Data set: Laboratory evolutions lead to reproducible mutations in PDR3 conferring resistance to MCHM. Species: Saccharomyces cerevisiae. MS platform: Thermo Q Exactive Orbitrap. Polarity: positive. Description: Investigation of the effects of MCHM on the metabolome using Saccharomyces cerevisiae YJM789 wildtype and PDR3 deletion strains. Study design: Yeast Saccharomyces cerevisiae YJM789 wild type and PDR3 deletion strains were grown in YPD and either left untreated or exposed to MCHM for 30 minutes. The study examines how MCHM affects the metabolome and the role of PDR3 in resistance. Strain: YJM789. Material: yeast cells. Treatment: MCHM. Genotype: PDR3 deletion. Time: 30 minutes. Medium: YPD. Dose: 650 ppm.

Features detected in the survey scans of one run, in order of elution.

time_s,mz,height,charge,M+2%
150,197.101,1.9e6,-,-
150,523.343,1.9e6,-,-
150,51.058,1.8e6,-,-
150,257.161,1.6e6,-,-
150,88.562,1.4e6,-,-
150,73.064,9.0e5,-,-
150,157.108,8.2e5,-,-
150,87.080,7.6e5,-,-
150,156.105,4.6e5,-,-
150,291.130,3.9e5,-,-
150,371.213,3.4e5,-,-
150,114.103,3.0e5,-,-
150,312.362,2.0e5,-,-
151,128.077,1.3e6,-,-
151,214.051,1.2e6,-,-
151,114.595,9.7e5,-,-
151,327.190,8.0e5,-,-
151,192.106,6.9e5,-,-
151,195.129,5.2e5,-,-
151,71.069,5.0e5,-,-
151,427.095,4.8e5,-,-
151,743.172,4.4e5,-,-
151,179.626,4.1e5,-,-
151,136.056,3.4e5,-,-
151,176.563,3.3e5,-,-
151,274.188,2.5e6,-,-
151,428.262,2.3e6,1,-
151,147.106,2.1e6,-,-
151,205.073,1.6e6,-,-
151,175.154,1.1e6,-,-
151,317.219,8.3e5,-,-
151,127.069,7.2e5,-,-
151,236.642,6.8e5,-,-
151,409.139,5.4e5,-,-
151,419.192,4.5e5,-,-
151,444.220,4.4e5,-,-
151,613.159,4.4e5,-,-
151,137.090,3.9e5,-,-
151,243.145,2.8e5,-,-
152,450.251,1.8e6,2,-
152,223.626,1.2e6,-,-
152,314.675,9.7e5,2,-
152,92.586,6.4e5,-,-
152,138.099,3.5e5,-,-
152,611.300,3.2e5,-,-
152,118.123,1.8e5,-,-
153,115.589,2.5e6,-,-
153,137.598,2.4e6,-,-
153,56.050,1.9e6,-,-
153,72.073,1.9e6,-,-
153,181.126,1.7e6,-,-
153,250.153,8.6e5,-,-
153,100.592,8.5e5,-,-
153,51.560,8.4e5,-,-
153,171.574,7.2e5,-,-
153,156.587,6.6e5,-,-
153,201.627,6.0e5,-,-
153,389.240,5.9e5,-,-
153,247.038,4.6e5,-,-
153,361.245,4.5e5,-,-
153,178.600,4.5e5,-,-
153,131.084,4.4e5,-,-
153,447.227,4.3e5,-,-
153,171.113,4.2e5,-,-
153,115.586,4.1e5,-,-
153,75.063,3.6e5,-,-
153,82.066,3.5e5,-,-
153,214.119,3.2e5,-,-
153,72.070,2.9e5,-,-
153,57.046,2.5e5,-,-
153,357.213,2.3e5,-,-
153,402.246,1.7e5,-,-
154,101.108,1.4e6,-,-
154,408.198,9.9e5,2,-
154,95.072,9.3e5,-,-
154,391.186,8.9e5,-,-
154,222.645,7.1e5,-,-
154,236.648,5.5e5,-,-
154,74.559,4.8e5,-,-
154,407.142,4.5e5,-,-
154,112.076,3.4e5,-,-
154,103.579,3.1e5,-,-
154,237.637,3.0e5,-,-
154,499.298,2.9e5,-,-
155,166.108,2.5e6,2,-
155,195.603,1.8e6,-,-
155,331.209,1.1e6,-,-
155,275.071,9.8e5,-,-
155,121.069,9.5e5,-,-
155,147.138,8.1e5,-,-
155,134.094,7.4e5,-,-
155,361.183,7.0e5,-,-
155,169.595,6.8e5,-,-
155,200.632,5.9e5,-,-
155,338.182,5.7e5,-,-
155,197.076,5.0e5,-,-
155,241.130,4.5e5,-,-
155,390.198,4.4e5,-,-
155,117.139,4.3e5,-,-
155,124.087,3.9e5,-,-
155,102.092,3.5e5,-,-
155,260.172,3.4e5,-,-
155,444.282,3.0e5,-,-
155,160.061,1.7e5,-,-
155,126.055,1.7e5,-,-
155,276.156,1.6e5,-,-
155,144.108,1.5e6,-,-
155,556.321,1.5e6,1,-
155,143.100,1.2e6,-,-
155,124.096,1.1e6,-,-
155,72.081,7.1e5,-,-
155,243.027,4.3e5,-,-
155,383.720,3.4e5,-,-
155,230.642,3.1e5,-,-
155,136.076,3.0e5,-,-
155,189.087,2.7e5,-,-
155,157.097,2.1e5,-,-
155,180.087,1.9e5,-,-
155,308.171,1.9e5,-,-
155,128.082,1.7e5,-,-
156,264.661,2.3e6,2,-
156,447.068,1.6e6,-,-
156,528.315,1.5e6,1,-
156,123.089,1.0e6,-,-
156,310.176,9.9e5,-,-
156,472.707,7.9e5,-,-
156,202.119,7.5e5,-,-
156,324.060,7.2e5,-,-
156,476.210,5.9e5,-,-
156,448.204,5.1e5,-,-
156,176.105,4.4e5,-,-
156,724.379,3.8e5,2,-
156,497.283,3.7e5,-,-
156,111.056,3.7e5,-,-
156,459.600,3.6e5,-,-
156,274.151,2.8e5,-,-
156,189.124,2.3e5,-,-
156,341.266,2.1e5,-,-
156,263.525,1.9e5,-,-
157,224.606,2.5e6,-,-
157,188.176,1.4e6,-,-
157,249.145,1.3e6,-,-
157,167.093,6.5e5,-,-
157,124.016,4.6e5,-,-
157,188.121,4.2e5,-,-
157,472.288,4.1e5,-,-
157,600.269,2.6e5,-,-
157,319.284,1.6e5,-,-
158,308.687,2.2e6,-,-
158,202.598,1.7e6,-,-
158,231.601,1.3e6,2,-
158,155.592,1.1e6,-,-
158,411.235,9.9e5,2,-
158,253.117,9.6e5,-,-
158,416.196,7.6e5,-,-
158,343.186,7.4e5,-,-
158,249.619,5.3e5,-,-
158,224.038,4.8e5,-,-
158,724.410,4.1e5,-,-
158,397.220,4.1e5,-,-
158,573.817,3.3e5,-,-
158,295.161,2.2e5,-,-
158,242.983,1.9e5,-,-
158,256.176,1.8e5,-,-
159,301.667,1.1e6,2,-
159,303.203,1.0e6,-,-
159,242.562,1.0e6,-,-
159,133.061,7.3e5,-,-
159,335.643,3.9e5,-,-
159,374.240,3.8e5,-,-
159,150.059,2.6e5,-,-
159,268.176,1.4e5,-,-
159,152.105,2.2e6,2,-
159,717.890,1.6e6,2,-
159,292.625,1.6e6,-,-
159,337.198,6.6e5,-,-
159,223.635,6.5e5,-,-
159,199.624,3.2e5,-,-
159,235.142,2.9e5,-,-
159,313.648,2.8e5,-,-
159,250.166,2.8e5,-,-
159,375.236,2.5e5,-,-
160,285.120,2.1e6,-,-
160,188.116,2.0e6,2,-
160,160.085,1.9e6,2,-
160,271.104,1.5e6,-,-
160,337.172,1.4e6,-,-
160,363.711,1.4e6,2,-
160,379.694,1.3e6,2,-
160,319.162,1.3e6,-,-
160,347.229,1.1e6,-,-
160,438.738,9.9e5,2,-
160,221.109,9.0e5,-,-
160,243.158,8.0e5,2,-
160,553.765,7.9e5,2,-
160,169.090,7.5e5,-,-
160,266.148,6.2e5,-,-
160,209.637,5.5e5,-,-
160,287.663,5.2e5,-,-
160,375.224,5.2e5,-,-
160,278.676,5.1e5,-,-
160,361.701,5.0e5,-,-
160,318.130,4.9e5,-,-
160,194.619,3.8e5,-,-
160,313.187,3.5e5,-,-
160,180.598,3.5e5,-,-
160,151.079,3.0e5,-,-
160,83.050,3.0e5,-,-
160,217.105,2.9e5,-,-
160,210.608,2.7e5,-,-
160,207.111,2.6e5,-,-
160,246.134,2.5e5,-,-
161,146.081,1.9e6,-,-
161,222.614,1.8e6,-,-
161,237.619,1.3e6,-,-
161,145.097,1.2e6,-,-
161,192.598,1.1e6,-,-
161,252.637,8.6e5,-,-
161,584.341,7.3e5,-,-
161,414.235,6.9e5,-,-
161,120.081,6.2e5,-,-
161,134.574,5.9e5,-,-
161,655.378,5.2e5,-,-
161,444.221,4.5e5,-,-
161,406.225,4.4e5,-,-
161,218.081,4.1e5,-,-
161,203.601,3.9e5,-,-
161,384.188,3.5e5,-,-
161,259.645,3.4e5,-,-
161,178.071,3.2e5,-,-
161,335.188,3.1e5,-,-
161,113.518,2.7e5,-,-
161,103.132,1.8e5,-,-
161,135.048,1.7e5,-,-
162,601.790,1.3e6,2,-
162,324.172,1.3e6,-,-
162,279.666,1.3e6,-,-
162,432.246,1.3e6,-,-
162,232.603,9.5e5,-,-
162,644.337,8.6e5,-,-
162,554.305,8.0e5,-,-
162,238.640,7.6e5,-,-
162,143.118,5.1e5,-,-
162,114.563,4.8e5,-,-
162,198.088,3.8e5,-,-
162,230.630,3.7e5,-,-
162,83.072,2.8e5,-,-
162,86.061,2.5e5,-,-
162,271.632,2.4e5,-,-
163,308.669,1.1e6,-,-
163,194.632,7.1e5,-,-
163,280.638,6.2e5,-,-
163,338.177,6.1e5,-,-
163,313.630,6.0e5,-,-
163,107.554,5.7e5,-,-
163,245.648,5.6e5,-,-
163,625.343,5.0e5,-,-
163,112.051,3.8e5,-,-
163,204.087,2.1e5,-,-
164,333.214,2.1e6,-,-
164,324.154,1.5e6,-,-
164,597.336,1.4e6,-,-
164,263.653,1.4e6,-,-
164,342.177,1.3e6,-,-
164,202.629,8.9e5,-,-
164,350.685,8.6e5,-,-
164,220.113,6.1e5,-,-
164,223.142,4.9e5,-,-
164,209.619,4.5e5,-,-
164,526.299,4.3e5,-,-
164,420.733,3.8e5,-,-
164,259.141,3.6e5,-,-
164,158.105,3.3e5,-,-
164,195.111,3.3e5,-,-
164,265.140,2.8e5,-,-
164,276.192,2.1e5,-,-
164,165.599,1.9e5,-,-
164,200.619,2.3e6,-,-
164,187.624,2.1e6,2,-
164,151.097,1.8e6,2,-
164,446.736,1.8e6,2,-
164,400.231,1.1e6,-,-
164,123.582,1.1e6,-,-
164,322.181,9.5e5,-,-
164,193.624,8.6e5,-,-
164,229.130,7.4e5,-,-
164,180.616,7.3e5,-,-
164,181.108,6.6e5,-,-
164,690.345,6.5e5,-,-
164,216.135,6.2e5,-,-
164,236.150,6.0e5,-,-
164,196.095,5.5e5,-,-
164,245.137,4.2e5,-,-
164,214.096,3.6e5,-,-
164,202.624,3.1e5,-,-
164,224.642,2.9e5,-,-
164,471.293,2.2e5,-,-
165,321.185,2.4e6,-,-
165,290.146,2.4e6,1,-
165,301.187,1.5e6,-,-
165,193.611,1.3e6,-,-
165,270.120,1.1e6,-,-
165,288.653,9.6e5,-,-
165,221.625,9.5e5,-,-
165,128.068,8.9e5,-,-
165,308.177,8.9e5,-,-
165,129.066,8.8e5,-,-
165,257.143,7.7e5,-,-
165,229.143,6.9e5,-,-
165,440.238,6.2e5,-,-
165,139.098,5.7e5,-,-
165,273.649,5.5e5,-,-
165,340.180,5.5e5,-,-
165,198.106,5.3e5,-,-
165,267.150,5.0e5,-,-
165,231.140,4.9e5,-,-
165,431.215,4.4e5,-,-
165,284.548,3.9e5,-,-
165,259.153,3.6e5,-,-
165,235.080,3.5e5,-,-
166,195.621,2.2e6,-,-
166,130.092,1.6e6,-,-
166,131.574,1.2e6,-,-
166,414.222,9.4e5,-,-
166,400.219,8.6e5,-,-
166,252.145,7.1e5,-,-
166,272.658,6.3e5,-,-
166,634.320,6.0e5,-,-
166,238.148,3.8e5,-,-
166,260.142,3.6e5,-,-
166,295.151,2.2e5,-,-
167,456.233,2.2e6,2,-
167,231.632,1.0e6,-,-
167,570.300,9.6e5,-,-
167,306.167,8.5e5,-,-
167,122.058,8.3e5,-,-
167,682.365,6.8e5,-,-
167,215.127,6.2e5,-,-
167,230.138,2.3e5,-,-
168,432.221,2.6e6,-,-
168,399.145,2.5e6,1,-
168,532.779,2.5e6,2,-
168,298.097,1.7e6,-,-
168,102.055,1.2e6,-,-
168,173.608,1.0e6,-,-
168,437.207,1.0e6,-,-
168,544.273,9.4e5,-,-
168,157.109,6.3e5,-,-
168,207.627,5.9e5,-,-
168,164.093,5.6e5,-,-
168,407.209,5.1e5,-,-
168,228.596,4.8e5,-,-
168,664.117,4.6e5,-,-
168,136.062,4.5e5,-,-
168,358.683,4.1e5,-,-
168,179.608,3.6e5,-,-
168,252.133,3.0e5,-,-
168,360.225,2.8e5,-,-
168,215.619,2.7e5,-,-
168,171.077,2.4e5,-,-
168,138.587,2.4e6,-,-
168,146.081,2.1e6,-,-
168,275.172,1.9e6,-,-
168,262.140,1.7e6,-,-
168,309.166,1.6e6,-,-
168,159.095,1.6e6,-,-
168,129.576,1.5e6,-,-
168,528.771,1.4e6,2,-
168,117.076,1.3e6,-,-
168,150.090,1.0e6,-,-
168,233.138,1.0e6,-,-
168,129.582,9.6e5,-,-
168,428.200,9.5e5,-,-
168,174.100,7.6e5,-,-
168,114.085,7.6e5,-,-
168,403.699,7.5e5,-,-
168,237.632,6.2e5,-,-
168,411.217,6.2e5,2,-
168,152.087,4.9e5,-,-
168,244.130,4.9e5,-,-
168,505.749,4.5e5,-,-
168,564.785,3.4e5,-,-
168,307.169,3.3e5,-,-
168,224.624,2.8e5,-,-
168,131.054,2.4e5,-,-
169,430.212,2.4e6,2,-
169,398.209,2.1e6,2,-
169,404.214,1.8e6,-,-
169,332.562,1.5e6,2,-
169,172.090,1.4e6,1,-
169,70.066,1.4e6,-,-
169,143.106,1.2e6,-,-
169,480.226,1.2e6,2,-
169,142.098,1.1e6,-,-
169,115.579,1.1e6,-,-
169,93.572,1.1e6,-,-
169,336.670,1.0e6,-,-
169,398.166,8.4e5,-,-
169,103.073,7.9e5,-,-
169,201.609,7.6e5,-,-
